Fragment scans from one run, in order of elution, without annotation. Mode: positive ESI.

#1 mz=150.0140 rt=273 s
TOP [above 60% of base peak]: 123.082	132.019	144.990	150.013. HIGH [25-60%]: 98.951	103.039	119.000	126.992	129.030	132.001. MID [5-25%]: 107.010	128.002.

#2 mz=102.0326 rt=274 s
TOP [above 60% of base peak]: 79.017	88.021	97.026. HIGH [25-60%]: 84.958	91.022.

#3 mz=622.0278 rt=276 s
TOP [above 60% of base peak]: 622.028. HIGH [25-60%]: 151.982	226.979	245.942	248.020	269.945	295.086	312.008	316.937	354.993	413.973	445.869	478.006	488.210	540.008	559.032. MID [5-25%]: 152.002	204.973	211.092	292.941	337.949	380.848	471.215	480.840	519.830	560.942	579.193	620.365.

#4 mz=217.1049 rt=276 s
TOP [above 60% of base peak]: 217.104. HIGH [25-60%]: 147.023	158.088	158.149	172.095	175.913	179.049	194.080	199.022	199.977. MID [5-25%]: 123.093	136.071	158.960	159.964	174.960	175.047	176.954	177.971	194.940	195.990.

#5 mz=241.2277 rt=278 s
TOP [above 60% of base peak]: 241.230. HIGH [25-60%]: 89.058. MID [5-25%]: 120.943	129.053	162.938	163.067	172.093	173.093	178.999	181.002	192.025	197.181	198.226	199.960	208.113	208.969	218.088	236.142	238.053.

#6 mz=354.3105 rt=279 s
TOP [above 60% of base peak]: 354.314. HIGH [25-60%]: 177.086	241.040	243.222	282.277	290.954	293.268	296.247	302.242	311.317	321.262	331.217. MID [5-25%]: 99.064	129.109	168.127	198.904	200.970	239.115	248.249	252.189	265.268	286.094	287.926	295.235	320.256	336.280	337.289	337.327.

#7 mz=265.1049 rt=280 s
TOP [above 60% of base peak]: 265.105. MID [5-25%]: 84.954	101.982	156.991	181.096	185.881	189.017	190.985	196.915	205.075	206.021	207.021	208.934	210.246	213.037	221.175	222.007	223.018	243.091	243.985	248.048	254.068	255.054	255.982. LOW [below 5%]: 190.823	225.042.

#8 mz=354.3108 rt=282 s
TOP [above 60% of base peak]: 123.119	354.311. HIGH [25-60%]: 98.095	133.086	137.095	173.019	182.898	253.197	265.252	268.210	279.953	303.241	311.308	320.254	335.147	338.281. MID [5-25%]: 109.106	147.117	193.153	224.163	231.860	238.184	268.920	277.251	277.281	282.277	292.268	318.982.

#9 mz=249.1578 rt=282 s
TOP [above 60% of base peak]: 136.072. HIGH [25-60%]: 107.968	137.072	191.015	205.161	207.989	208.144	215.147	219.166	221.152	226.030	234.861. MID [5-25%]: 136.163	144.137	157.814	203.053	214.008	231.098. LOW [below 5%]: 98.132	226.117.

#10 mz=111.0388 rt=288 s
TOP [above 60% of base peak]: 87.004	88.021	97.030	100.008. HIGH [25-60%]: 79.016	81.935	84.047	99.012	100.026	100.963. MID [5-25%]: 100.092	103.858	107.088.

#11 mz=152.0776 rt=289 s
TOP [above 60% of base peak]: 129.060	152.078. HIGH [25-60%]: 87.022	95.035	105.039	109.048	110.021	111.048	116.005	117.043	120.054	124.017	124.050	128.016	129.981	133.040	133.059	138.023	141.071	147.026	150.070. MID [5-25%]: 97.988	149.852. LOW [below 5%]: 93.103.

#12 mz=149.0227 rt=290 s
TOP [above 60% of base peak]: 149.022. MID [5-25%]: 80.943	87.039	105.034	107.008	121.076	129.981	132.013	138.051	142.037	142.984	147.020. LOW [below 5%]: 119.987.

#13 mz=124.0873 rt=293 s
TOP [above 60% of base peak]: 124.087. MID [5-25%]: 100.034.

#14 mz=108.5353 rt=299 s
TOP [above 60% of base peak]: 87.003	97.030	98.020.

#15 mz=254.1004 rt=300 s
TOP [above 60% of base peak]: 172.097	254.103. HIGH [25-60%]: 131.070	159.020	169.075	176.034	184.971	193.139	194.987	211.121	219.137	236.943	237.217	239.143. MID [5-25%]: 86.060	115.957	135.961	136.932	141.091	153.971	172.178	194.077	213.005	232.135. LOW [below 5%]: 203.160.

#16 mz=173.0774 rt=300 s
TOP [above 60% of base peak]: 114.091. HIGH [25-60%]: 95.083	97.990	104.008	115.096	129.025	132.001	144.087	154.969	162.017	171.061	173.080. MID [5-25%]: 122.005.

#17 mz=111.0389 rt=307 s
TOP [above 60% of base peak]: 88.023	96.010	99.013	100.032. HIGH [25-60%]: 77.998	96.976	97.027	98.016	98.981	109.027. MID [5-25%]: 96.056.

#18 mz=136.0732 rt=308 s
TOP [above 60% of base peak]: 136.073. MID [5-25%]: 94.062	105.079	111.071.

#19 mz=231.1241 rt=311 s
TOP [above 60% of base peak]: 172.099	173.085. HIGH [25-60%]: 142.946	148.090	175.118	184.929	186.126	202.100	219.078	227.990. MID [5-25%]: 209.064. LOW [below 5%]: 187.860.

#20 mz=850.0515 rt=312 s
TOP [above 60% of base peak]: 807.992. HIGH [25-60%]: 83.021	156.150	196.108	247.940	275.122	299.928	310.865	330.979	353.101	424.119	440.379	452.253	647.987	652.088	681.919	792.275	805.548	846.446. MID [5-25%]: 407.193	534.204	556.760	567.134	574.754	643.910	675.983	681.104	808.994.

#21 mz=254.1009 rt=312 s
TOP [above 60% of base peak]: 172.096	254.104. HIGH [25-60%]: 135.099	177.111	237.171. MID [5-25%]: 80.949	109.035	150.989	153.979	158.019	188.041	195.099	195.958	197.142	211.018	212.007	215.200	239.148	240.095.

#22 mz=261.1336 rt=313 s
TOP [above 60% of base peak]: 261.133. HIGH [25-60%]: 195.961	239.039. MID [5-25%]: 80.949	119.085	126.123	167.068	170.119	177.116	212.094	217.936	237.110	240.033	255.053	259.117. LOW [below 5%]: 228.994	244.887.

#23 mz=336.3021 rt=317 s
TOP [above 60% of base peak]: 293.300	336.306. HIGH [25-60%]: 111.115	202.109	205.005	228.976	234.877	247.033	273.222	275.135	294.001	295.192	318.019. MID [5-25%]: 245.934	273.768	275.986	276.086	279.010	321.171. LOW [below 5%]: 260.318.

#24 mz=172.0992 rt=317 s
TOP [above 60% of base peak]: 114.091. HIGH [25-60%]: 115.109	132.002	138.036	150.013	157.994.

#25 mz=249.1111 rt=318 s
TOP [above 60% of base peak]: 249.110. HIGH [25-60%]: 136.075. MID [5-25%]: 115.962	127.053	130.024	137.082	149.060	165.092	170.056	171.069	189.048	190.039	191.018	204.024	211.983	227.099	231.156	236.067	245.093. LOW [below 5%]: 81.074	246.942.

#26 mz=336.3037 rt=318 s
TOP [above 60% of base peak]: 336.307. HIGH [25-60%]: 107.047	124.110	155.119	163.040	166.154	183.012	188.917	196.972	207.077	214.914	224.077	225.903	231.090	243.238	246.108	248.986	249.115	273.005	277.144	293.197	293.285	307.154	310.361	331.214. MID [5-25%]: 156.974	252.907	334.166.

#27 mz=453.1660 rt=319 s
TOP [above 60% of base peak]: 453.167. MID [5-25%]: 102.947	107.969	159.121	226.195	238.999	247.026	250.875	270.021	281.173	293.885	313.204	326.168	327.088	331.005	331.211	349.962	352.865	373.233	374.201	385.227	387.243	403.099	409.166	414.171	433.212	444.331	451.399.

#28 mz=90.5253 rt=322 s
TOP [above 60% of base peak]: 88.024. HIGH [25-60%]: 79.019	88.007	90.524.

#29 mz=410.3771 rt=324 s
TOP [above 60% of base peak]: 410.376. HIGH [25-60%]: 376.322. MID [5-25%]: 123.124	123.140	126.138	167.184	177.045	177.161	183.157	210.199	214.166	226.163	250.228	284.947	297.171	304.266	313.962	321.318	326.180	338.336	348.232	348.327	350.879	358.333	367.356	377.327	396.370	407.113.

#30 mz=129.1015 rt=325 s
TOP [above 60% of base peak]: 129.101. HIGH [25-60%]: 104.520.

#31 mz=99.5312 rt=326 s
TOP [above 60% of base peak]: 87.504	96.516	97.533	99.531.

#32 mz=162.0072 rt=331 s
TOP [above 60% of base peak]: 84.957	115.968	162.011. HIGH [25-60%]: 97.996	114.089	116.004	116.976	140.025	143.993.

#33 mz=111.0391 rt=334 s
TOP [above 60% of base peak]: 87.004	88.022	97.027. HIGH [25-60%]: 78.005	87.909	88.004	96.006	99.010	100.030	106.131	108.030	109.041.

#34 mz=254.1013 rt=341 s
TOP [above 60% of base peak]: 172.097. HIGH [25-60%]: 213.006. MID [5-25%]: 80.941	87.043	131.071	133.086	139.116	140.058	144.094	157.033	175.113	187.024	196.082	200.117	211.991	212.959	237.222	239.140	252.167.

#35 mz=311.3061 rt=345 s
TOP [above 60% of base peak]: 311.308. HIGH [25-60%]: 114.090	143.070	177.955	178.133	236.069	239.946	242.869	253.087	253.226	293.799	303.783. MID [5-25%]: 164.985	165.122	194.859	196.069	248.005	262.140	268.728	269.978	279.132	289.065	293.721	294.284.

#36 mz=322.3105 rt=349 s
TOP [above 60% of base peak]: 97.988	322.307. HIGH [25-60%]: 80.947	125.030	163.148	168.003	183.102	188.140	191.070	204.884	207.150	210.979	212.999	225.199	230.038	231.911	238.034	240.864	278.182	279.165	280.348	282.039	286.090	293.284. MID [5-25%]: 184.164	308.045. LOW [below 5%]: 313.681.

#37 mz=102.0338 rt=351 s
TOP [above 60% of base peak]: 79.015	88.022. MID [5-25%]: 79.113	84.957	91.027	92.024	97.028.

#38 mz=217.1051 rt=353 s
TOP [above 60% of base peak]: 217.107. MID [5-25%]: 80.943	134.884	145.072	145.125	151.977	154.992	157.989	182.007	194.943	200.109	212.963. LOW [below 5%]: 212.989.

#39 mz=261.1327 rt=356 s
TOP [above 60% of base peak]: 261.132. HIGH [25-60%]: 103.045	143.997. MID [5-25%]: 144.993	167.078	169.073	178.984	181.929	184.103	197.005	214.035	226.982	233.055.

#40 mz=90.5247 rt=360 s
TOP [above 60% of base peak]: 79.016	88.023. HIGH [25-60%]: 87.000.

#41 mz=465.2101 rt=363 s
TOP [above 60% of base peak]: 224.086	304.188	395.146	401.173	416.318	419.176	459.167	463.254. HIGH [25-60%]: 173.077	219.217	268.996	287.064	300.114	320.804	344.062	350.933	360.253	360.759	376.167	384.162	399.116	402.997	403.170	420.184	422.911	442.212	460.219	461.190.

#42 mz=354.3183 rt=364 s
TOP [above 60% of base peak]: 331.305. HIGH [25-60%]: 125.031	130.085	131.089	135.080	141.907	152.041	183.108	195.123	217.927	224.012	240.091	256.910	259.248	269.250	283.163	291.076	293.207	295.038	295.322	302.246	314.183	322.276	323.287	333.182	338.355	352.286	354.322.

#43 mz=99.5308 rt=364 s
TOP [above 60% of base peak]: 88.022. HIGH [25-60%]: 79.017	97.028. MID [5-25%]: 78.995.

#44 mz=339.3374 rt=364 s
TOP [above 60% of base peak]: 339.338. MID [5-25%]: 128.142	141.098	141.160	142.115	143.114	150.954	175.034	176.069	176.989	184.208	208.099	213.194	214.008	215.176	274.014	279.093	279.269	283.150	304.036	304.261	314.127	319.214	321.285	333.941. LOW [below 5%]: 187.027	193.995	293.125.

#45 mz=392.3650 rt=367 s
TOP [above 60% of base peak]: 392.366. HIGH [25-60%]: 349.375. MID [5-25%]: 120.982	134.095	164.929	182.157	213.012	225.064	238.253	245.233	262.208	266.085	282.939	289.055	290.887	291.240	305.303	306.997	311.957	333.788	337.222	338.191	349.178	349.346	350.122	350.368	357.327	375.335.

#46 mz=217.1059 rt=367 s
TOP [above 60% of base peak]: 217.106. HIGH [25-60%]: 142.021. MID [5-25%]: 157.076	176.981	193.013	194.979. LOW [below 5%]: 196.936.

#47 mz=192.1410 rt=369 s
TOP [above 60% of base peak]: 192.140. HIGH [25-60%]: 119.049	167.977	168.100	168.981	169.061. MID [5-25%]: 123.908	139.983	149.969	151.101	151.933	168.053	176.088	190.104	190.135. LOW [below 5%]: 150.072	169.987.

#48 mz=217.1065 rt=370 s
TOP [above 60% of base peak]: 217.106. HIGH [25-60%]: 82.941	101.991	121.061	133.966	176.957	191.104	198.107. MID [5-25%]: 149.067. LOW [below 5%]: 214.853.

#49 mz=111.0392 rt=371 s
TOP [above 60% of base peak]: 88.022	100.011	109.036. HIGH [25-60%]: 79.016	96.003	97.011	97.028	99.015	101.007.

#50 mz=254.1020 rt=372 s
TOP [above 60% of base peak]: 254.102. HIGH [25-60%]: 172.101	239.146. MID [5-25%]: 98.009	109.991	114.092	116.975	125.133	127.963	170.945	173.099	173.125	175.108	194.088	215.017	215.151	237.144. LOW [below 5%]: 123.115	142.952	170.914	174.102	238.161.

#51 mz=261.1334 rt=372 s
TOP [above 60% of base peak]: 261.134. MID [5-25%]: 132.991	136.074	157.925	162.001	177.789	184.105	203.182	205.076	213.983	215.075	216.963	219.147	221.150	240.986. LOW [below 5%]: 125.089	135.034	244.117.

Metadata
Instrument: maXis
Study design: Skin swabs from Hadza people and from chimpanzees, plus environmental items such as repellents, were profiled by untargeted LC-MS/MS. The design compares skin of different body sites and species against control blanks.
Run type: blank
Method: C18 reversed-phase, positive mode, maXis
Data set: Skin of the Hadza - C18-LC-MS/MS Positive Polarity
